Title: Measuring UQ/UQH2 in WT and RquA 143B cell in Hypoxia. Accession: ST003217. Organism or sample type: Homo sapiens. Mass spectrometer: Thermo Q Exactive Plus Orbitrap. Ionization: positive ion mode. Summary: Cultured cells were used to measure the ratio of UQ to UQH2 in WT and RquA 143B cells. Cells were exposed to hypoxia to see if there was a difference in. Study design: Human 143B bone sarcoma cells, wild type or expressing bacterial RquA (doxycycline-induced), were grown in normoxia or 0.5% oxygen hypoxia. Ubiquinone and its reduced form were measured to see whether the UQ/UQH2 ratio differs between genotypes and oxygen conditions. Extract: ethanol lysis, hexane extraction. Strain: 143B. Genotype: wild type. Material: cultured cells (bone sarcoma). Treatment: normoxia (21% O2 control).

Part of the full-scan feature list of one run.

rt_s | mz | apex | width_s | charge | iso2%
32 | 701.408 | 1.6e5 | 1 | 1 | -
32 | 615.630 | 1.1e5 | 1 | - | -
32 | 734.351 | 4.8e4 | 3 | - | -
32 | 880.598 | 1.4e5 | 7 | 1 | -
32 | 905.602 | 1.3e5 | 11 | - | -
32 | 647.459 | 1.3e5 | 3 | 1 | -
32 | 822.612 | 1.1e5 | 1 | - | -
32 | 765.543 | 4.1e4 | 1 | - | -
33 | 838.637 | 8.5e4 | 1 | - | -
33 | 831.561 | 4.5e4 | 1 | - | -
33 | 822.623 | 7.3e4 | 1 | - | -
33 | 686.437 | 4.2e4 | 1 | - | -
33 | 853.473 | 6.8e4 | 6 | 1 | -
33 | 906.598 | 5.0e4 | 3 | - | -
33 | 824.446 | 4.9e4 | 2 | - | -
33 | 824.471 | 4.7e4 | 3 | - | -
33 | 850.464 | 1.0e5 | 8 | - | -
33 | 826.454 | 4.7e4 | 2 | 1 | -
33 | 604.536 | 1.4e5 | 33 | - | -
34 | 860.499 | 7.6e4 | 1 | - | -
34 | 851.469 | 6.5e4 | 3 | - | -
34 | 864.523 | 7.7e4 | 2 | - | -
34 | 852.474 | 7.5e4 | 4 | - | -
34 | 803.535 | 4.2e4 | 3 | - | -
34 | 838.499 | 4.5e4 | 1 | - | -
34 | 681.487 | 7.6e4 | 3 | 1 | -
34 | 848.461 | 9.3e4 | 8 | - | -
34 | 943.486 | 5.4e4 | 4 | - | -
34 | 865.515 | 4.6e4 | 3 | - | -
35 | 909.546 | 7.1e4 | 6 | - | -
35 | 885.557 | 6.6e4 | 4 | - | -
35 | 821.478 | 5.0e4 | 1 | - | -
35 | 887.566 | 1.6e5 | 16 | - | -
35 | 862.499 | 1.2e5 | 6 | - | -
35 | 944.486 | 4.8e4 | 2 | - | -
35 | 765.526 | 4.3e4 | 2 | - | -
35 | 941.480 | 4.3e4 | 4 | - | -
35 | 805.574 | 4.3e4 | 1 | - | -
35 | 863.517 | 1.5e5 | 6 | - | -
35 | 789.527 | 7.3e4 | 4 | - | -
35 | 910.547 | 5.5e4 | 3 | - | -
35 | 945.483 | 4.2e4 | 4 | - | -
35 | 849.466 | 9.0e4 | 7 | - | -
35 | 861.478 | 7.1e4 | 3 | - | -
35 | 876.526 | 5.8e4 | 4 | - | -
35 | 837.489 | 5.6e4 | 3 | - | -
35 | 856.574 | 4.5e4 | 2 | - | -
35 | 944.482 | 4.3e4 | 3 | - | -
36 | 888.572 | 9.8e4 | 11 | 1 | -
36 | 906.610 | 4.3e4 | 1 | - | -
36 | 799.549 | 4.2e4 | 2 | - | -
36 | 886.522 | 4.9e4 | 3 | - | -
36 | 864.514 | 9.8e4 | 4 | - | -
36 | 856.598 | 6.6e4 | 2 | - | -
36 | 776.036 | 4.7e4 | 6 | - | -
36 | 800.666 | 4.4e4 | 3 | - | -
36 | 771.588 | 1.0e5 | 1 | - | -
36 | 765.538 | 5.1e4 | 2 | - | -
36 | 789.041 | 5.0e4 | 6 | - | -
36 | 805.564 | 6.5e4 | 3 | - | -
37 | 779.557 | 7.9e4 | 1 | - | -
37 | 729.533 | 4.6e4 | 1 | - | -
37 | 816.581 | 1.0e5 | 11 | - | -
37 | 851.479 | 4.7e4 | 1 | - | -
37 | 765.539 | 5.9e4 | 1 | 2 | -
37 | 729.524 | 5.2e4 | 1 | - | -
38 | 817.574 | 5.6e4 | 2 | - | -
38 | 775.543 | 7.4e4 | 7 | - | -
38 | 864.529 | 5.8e4 | 1 | - | -
38 | 845.537 | 4.8e4 | 3 | - | -
38 | 846.486 | 6.5e4 | 3 | 1 | -
38 | 851.490 | 4.4e4 | 1 | - | -
38 | 860.621 | 1.4e5 | 9 | - | -
39 | 831.575 | 7.2e4 | 4 | - | -
39 | 828.557 | 5.7e4 | 5 | - | -
39 | 799.546 | 5.2e4 | 1 | - | -
39 | 680.510 | 1.4e5 | 5 | - | -
39 | 861.626 | 7.4e4 | 8 | - | -
39 | 864.516 | 6.5e4 | 1 | - | -
39 | 709.546 | 4.3e4 | 9 | - | -
39 | 822.600 | 8.1e4 | 4 | - | -
39 | 830.575 | 1.3e5 | 7 | - | -
40 | 768.033 | 4.5e4 | 1 | - | -
40 | 817.577 | 4.3e4 | 2 | - | -
40 | 850.487 | 7.0e4 | 2 | - | -
40 | 788.049 | 6.7e4 | 2 | - | -
40 | 831.561 | 6.9e4 | 1 | - | -
40 | 888.568 | 7.3e4 | 1 | - | -
40 | 845.547 | 6.0e4 | 1 | - | -
40 | 823.596 | 5.0e4 | 3 | - | -
40 | 718.311 | 4.3e4 | 3 | - | -
40 | 819.609 | 1.7e5 | 7 | - | -
40 | 856.596 | 7.0e4 | 2 | - | -
41 | 614.625 | 1.2e5 | 1 | 1 | -
41 | 612.609 | 9.4e4 | 1 | - | -
41 | 831.576 | 6.7e4 | 1 | - | -
41 | 764.586 | 1.3e5 | 2 | - | -
41 | 647.458 | 1.0e5 | 2 | 1 | -
41 | 775.037 | 9.9e4 | 4 | - | -
41 | 767.046 | 9.2e4 | 4 | - | -
41 | 850.461 | 9.2e4 | 1 | - | -
41 | 662.513 | 8.0e4 | 9 | - | -
41 | 805.569 | 7.7e4 | 3 | - | -
41 | 734.786 | 6.9e4 | 9 | - | -
41 | 760.957 | 6.4e4 | 1 | 1 | -
41 | 804.035 | 5.4e4 | 1 | - | -
41 | 792.048 | 4.7e4 | 2 | - | -
41 | 889.555 | 4.5e4 | 2 | - | -
41 | 636.496 | 1.7e5 | 9 | - | -
41 | 800.690 | 8.5e4 | 2 | - | -
41 | 862.495 | 7.4e4 | 3 | - | -
41 | 760.048 | 5.9e4 | 7 | - | -
41 | 848.487 | 4.4e4 | 1 | - | -
41 | 856.583 | 6.9e4 | 2 | - | -
41 | 881.589 | 4.7e4 | 8 | - | -
41 | 761.039 | 5.6e4 | 10 | - | -
41 | 761.214 | 4.6e4 | 3 | - | -
42 | 765.538 | 7.8e4 | 3 | - | -
42 | 775.545 | 7.5e4 | 1 | - | -
42 | 746.045 | 5.3e4 | 3 | - | -
42 | 784.047 | 4.9e4 | 3 | - | -
42 | 861.508 | 9.6e4 | 5 | - | -
42 | 813.670 | 9.0e4 | 8 | - | -
42 | 876.519 | 6.3e4 | 2 | - | -
42 | 864.527 | 6.0e4 | 3 | - | -
42 | 800.667 | 7.1e4 | 1 | - | -
42 | 761.358 | 7.0e4 | 8 | - | -
42 | 840.562 | 5.8e4 | 2 | - | -
42 | 735.302 | 4.1e4 | 1 | - | -
42 | 734.351 | 6.4e4 | 8 | - | -
42 | 863.522 | 9.4e4 | 2 | - | -
42 | 796.042 | 6.1e4 | 6 | - | -
42 | 847.494 | 4.6e4 | 2 | - | -
42 | 845.534 | 8.1e4 | 5 | - | -
42 | 805.562 | 7.8e4 | 7 | - | -
42 | 850.459 | 7.7e4 | 1 | - | -
42 | 781.043 | 4.3e4 | 4 | - | -
42 | 804.574 | 9.7e4 | 1 | - | -
42 | 788.042 | 9.4e4 | 5 | - | -
42 | 838.638 | 9.0e4 | 4 | - | -
42 | 831.557 | 6.4e4 | 1 | - | -
42 | 771.042 | 4.1e4 | 3 | - | -
43 | 789.604 | 8.9e4 | 4 | - | -
43 | 846.480 | 7.1e4 | 1 | - | -
43 | 844.532 | 1.5e5 | 7 | - | -
43 | 734.841 | 9.0e4 | 9 | - | -
43 | 780.056 | 8.1e4 | 4 | - | -
43 | 800.543 | 6.3e4 | 1 | - | -
43 | 754.036 | 4.7e4 | 7 | - | -
43 | 776.039 | 4.4e4 | 5 | - | -
43 | 800.691 | 8.5e4 | 1 | - | -
43 | 722.557 | 6.4e4 | 1 | - | -
43 | 772.057 | 4.6e4 | 6 | - | -
43 | 734.298 | 8.7e4 | 9 | - | -
43 | 764.593 | 1.6e5 | 2 | - | -
43 | 761.818 | 7.8e4 | 4 | - | -
43 | 888.576 | 7.5e4 | 3 | - | -
43 | 729.533 | 6.4e4 | 1 | - | -
43 | 828.551 | 5.4e4 | 2 | - | -
43 | 801.048 | 4.7e4 | 6 | - | -
43 | 689.537 | 4.7e4 | 5 | - | -
43 | 773.047 | 4.7e4 | 4 | - | -
43 | 779.041 | 4.5e4 | 3 | - | -
43 | 793.046 | 4.5e4 | 9 | - | -
43 | 614.622 | 7.6e4 | 3 | 1 | -
43 | 610.594 | 4.7e4 | 2 | - | -
44 | 803.538 | 8.3e4 | 3 | - | -
44 | 759.052 | 6.5e4 | 4 | - | -
44 | 830.576 | 1.3e5 | 4 | 1 | -
44 | 701.511 | 9.4e4 | 5 | - | -
44 | 928.487 | 7.1e4 | 6 | - | -
44 | 912.524 | 5.6e4 | 5 | - | -
44 | 839.524 | 4.3e4 | 1 | - | -
45 | 680.487 | 1.2e5 | 1 | 1 | -
45 | 796.066 | 8.9e4 | 1 | - | -
45 | 859.604 | 7.8e4 | 1 | - | -
45 | 782.066 | 6.6e4 | 4 | - | -
45 | 768.048 | 5.9e4 | 5 | - | -
45 | 742.033 | 4.5e4 | 3 | - | -
45 | 769.047 | 8.0e4 | 3 | - | -
45 | 755.047 | 7.4e4 | 3 | - | -
45 | 828.567 | 7.0e4 | 4 | - | -
45 | 765.540 | 6.9e4 | 1 | - | -
45 | 929.504 | 6.1e4 | 4 | - | -
45 | 827.549 | 5.0e4 | 4 | - | -
45 | 685.434 | 1.3e5 | 3 | - | -
45 | 757.048 | 5.6e4 | 3 | - | -
45 | 829.556 | 5.3e4 | 2 | - | -
45 | 942.526 | 5.2e4 | 3 | - | -
45 | 870.522 | 5.0e4 | 4 | - | -
45 | 787.067 | 4.3e4 | 3 | - | -
45 | 841.536 | 7.9e4 | 3 | - | -
45 | 795.062 | 5.8e4 | 2 | - | -
45 | 817.056 | 4.8e4 | 2 | - | -
45 | 885.548 | 1.4e5 | 4 | - | -
45 | 910.545 | 1.4e5 | 4 | 1 | -
45 | 906.506 | 6.3e4 | 1 | - | -
45 | 924.569 | 4.9e4 | 2 | - | -
45 | 976.504 | 4.3e4 | 2 | - | -
45 | 837.523 | 1.6e5 | 2 | - | -
